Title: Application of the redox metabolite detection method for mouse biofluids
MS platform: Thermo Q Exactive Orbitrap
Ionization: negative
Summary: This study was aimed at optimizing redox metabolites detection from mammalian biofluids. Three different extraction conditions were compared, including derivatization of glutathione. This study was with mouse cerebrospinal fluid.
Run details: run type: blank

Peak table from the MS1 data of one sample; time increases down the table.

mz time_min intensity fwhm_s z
114.938 6.01 2.2e5 42 -
172.995 6.01 5.1e4 125 -
246.062 6.01 4.2e4 33 -
192.106 6.01 2.8e4 54 -
100.987 6.03 2.1e5 21 -
101.026 6.03 7.1e4 283 -
227.097 6.03 3.4e4 19 -
159.105 6.03 2.9e4 86 -
101.062 6.06 2.0e5 6 1
93.020 6.06 3.8e4 12 -
166.068 6.06 3.2e4 6 -
223.080 6.06 2.8e4 6 -
137.943 6.08 1.7e5 45 -
151.042 6.08 1.4e5 96 -
128.037 6.08 1.2e5 78 -
153.094 6.08 4.5e4 191 -
163.079 6.08 2.8e4 47 -
166.065 6.11 2.2e5 6 -
143.918 6.11 1.6e5 48 -
125.902 6.11 6.8e4 6 -
167.057 6.11 6.6e4 11 -
99.927 6.11 6.4e4 99 -
105.937 6.11 4.9e4 194 -
93.036 6.13 1.9e5 9 -
189.099 6.13 6.4e4 167 -
100.988 6.16 2.0e5 14 -
199.002 6.16 6.2e4 170 -
133.068 6.16 3.8e4 84 -
93.020 6.16 3.0e4 8 -
210.077 6.18 5.5e4 170 -
276.938 6.18 2.9e4 14 -
101.063 6.21 2.0e5 14 -
196.987 6.23 1.2e5 95 -
125.099 6.23 3.4e4 62 -
120.551 6.23 2.8e4 17 -
123.904 6.26 2.0e5 29 -
76.972 6.26 1.8e5 17 -
242.108 6.26 1.6e5 53 -
116.936 6.26 1.2e5 36 -
239.145 6.26 1.1e5 12 -
257.986 6.26 6.7e4 6 -
461.071 6.26 4.5e4 15 -
221.159 6.26 3.5e4 8 -
298.163 6.26 3.0e4 2 -
166.051 6.28 2.0e5 11 -
166.045 6.28 1.0e5 9 -
235.124 6.28 5.8e4 170 -
125.903 6.28 5.7e4 11 -
378.154 6.28 3.7e4 8 -
172.003 6.28 3.6e4 63 -
254.077 6.28 2.8e4 5 -
93.021 6.31 3.6e4 6 -
106.043 6.31 3.0e4 24 -
94.984 6.33 2.5e5 5 -
129.094 6.33 2.4e5 47 -
166.052 6.33 2.3e5 5 -
166.048 6.33 1.1e5 8 -
394.971 6.38 1.1e5 3 -
167.056 6.38 7.3e4 30 -
109.042 6.38 3.8e4 102 -
115.042 6.41 1.7e5 29 -
168.084 6.41 1.3e5 259 -
232.927 6.41 5.8e4 6 -
99.046 6.41 3.9e4 111 -
566.192 6.41 2.8e4 4 -
227.204 6.43 3.7e5 48 -
220.181 6.43 3.7e5 48 -
283.267 6.43 3.4e5 50 -
253.220 6.43 2.2e5 48 -
233.157 6.43 2.1e5 45 -
128.999 6.43 1.9e5 45 -
241.220 6.43 1.9e5 48 -
305.215 6.43 3.8e4 45 -
168.053 6.46 3.5e5 72 -
256.239 6.46 2.3e5 50 -
265.151 6.46 2.1e5 48 1
339.204 6.46 2.1e5 48 1
279.236 6.46 1.4e5 48 -
117.021 6.46 1.3e5 69 -
138.022 6.46 1.0e5 86 -
133.016 6.46 2.9e4 80 -
394.969 6.48 2.5e5 3 1
87.046 6.48 1.8e5 15 -
96.979 6.48 9.9e4 39 -
113.026 6.48 3.5e4 107 -
328.020 6.48 3.2e4 44 -
93.020 6.51 3.8e4 8 -
96.010 6.51 3.0e4 8 -
93.035 6.53 3.1e5 14 -
94.978 6.53 4.8e4 5 -
185.115 6.56 2.2e5 131 -
221.120 6.56 3.3e4 6 -
233.195 6.56 2.9e4 38 -
105.021 6.58 1.0e5 86 -
125.901 6.58 6.5e4 6 -
166.067 6.58 6.0e4 11 -
219.167 6.58 5.7e4 8 -
116.081 6.58 4.4e4 132 -
394.968 6.60 1.2e5 3 1
114.938 6.61 2.5e5 29 -
100.986 6.61 2.3e5 6 -
293.179 6.61 1.6e5 50 -
140.073 6.61 1.6e5 27 -
95.981 6.61 1.2e5 8 -
272.886 6.63 5.1e4 26 -
184.971 6.63 3.2e4 47 -
325.188 6.68 2.9e5 50 -
309.177 6.68 3.6e4 48 -
169.055 6.68 2.8e4 6 -
172.961 6.71 3.0e5 74 -
154.950 6.71 7.9e4 62 -
99.010 6.71 5.1e4 248 -
131.073 6.71 3.4e4 86 -
262.149 6.71 3.1e4 4 -
244.988 6.71 3.0e4 7 -
251.168 6.71 3.0e4 33 -
166.062 6.73 1.9e5 6 -
128.999 6.73 1.7e5 17 -
166.048 6.73 1.0e5 11 -
227.074 6.73 7.5e4 48 1
212.078 6.73 3.4e4 84 -
166.050 6.76 1.8e5 6 -
166.067 6.76 1.1e5 8 1
111.010 6.76 5.1e4 92 -
127.042 6.76 3.7e4 53 -
204.916 6.76 2.9e4 71 -
89.026 6.78 3.0e5 6 -
100.987 6.78 2.3e5 5 -
76.971 6.78 2.0e5 8 -
123.904 6.81 2.4e5 6 -
137.943 6.81 1.1e5 93 -
145.089 6.81 3.2e4 24 -
394.971 6.83 2.1e5 3 1
312.015 6.83 1.1e5 50 -
79.958 6.83 5.5e4 11 -
166.053 6.86 4.0e5 5 -
166.061 6.86 2.6e5 6 -
94.984 6.86 1.2e5 6 -
116.936 6.86 1.0e5 20 -
206.953 6.86 4.5e4 60 -
152.037 6.86 3.8e4 41 -
135.970 6.86 3.6e4 5 -
262.156 6.88 9.4e4 48 -
267.236 6.88 5.5e4 48 -
298.050 6.88 2.9e4 19 -
93.035 6.93 4.1e5 8 -
90.973 6.93 7.5e4 81 -
228.207 6.93 6.7e4 48 -
159.105 6.93 3.2e4 33 -
632.266 6.93 2.9e4 30 -
115.945 6.93 2.8e4 20 -
242.106 6.96 3.1e5 18 -
377.146 6.96 2.9e5 48 1
115.005 6.96 2.8e5 6 -
140.074 6.96 2.8e5 33 -
135.032 6.96 2.3e5 60 -
197.989 6.96 1.6e5 282 -
248.975 6.96 1.6e5 3 -
184.064 6.96 1.3e5 81 -
153.998 6.96 1.3e5 6 -
215.095 6.96 1.3e5 50 -
138.022 6.96 1.3e5 101 -
129.021 6.96 1.3e5 33 -
187.064 6.96 1.2e5 152 -
244.121 6.96 1.2e5 3 -
306.988 6.96 1.2e5 2 -
182.012 6.96 1.1e5 35 -
250.039 6.96 1.0e5 45 -
131.037 6.96 9.6e4 6 -
171.069 6.96 8.5e4 238 -
201.983 6.96 8.2e4 6 -
170.084 6.96 7.7e4 6 -
111.022 6.96 7.4e4 190 -
243.089 6.96 6.7e4 3 -
157.053 6.96 6.4e4 282 -
364.994 6.96 6.4e4 3 -
402.181 6.96 6.3e4 5 -
238.110 6.96 5.8e4 3 -
133.016 6.96 5.0e4 83 -
192.105 6.96 4.9e4 14 -
223.111 6.96 4.9e4 3 -
71.015 6.96 4.7e4 135 -
246.060 6.96 4.6e4 25 -
114.021 6.96 4.3e4 11 -
169.993 6.96 4.2e4 6 -
259.085 6.96 4.1e4 3 -
164.037 6.96 4.0e4 6 -
229.074 6.96 3.9e4 9 -
140.000 6.96 3.9e4 6 -
96.961 6.96 3.7e4 14 -
254.105 6.96 3.3e4 3 -
120.058 6.96 3.2e4 8 -
233.105 6.96 3.1e4 6 -
221.184 6.96 3.0e4 9 -
231.044 6.96 2.9e4 4 -
217.074 6.96 2.9e4 21 -
231.089 6.96 2.8e4 5 -
128.998 6.98 1.8e5 21 -
377.988 6.98 5.1e4 37 -
196.013 6.98 2.9e4 18 -
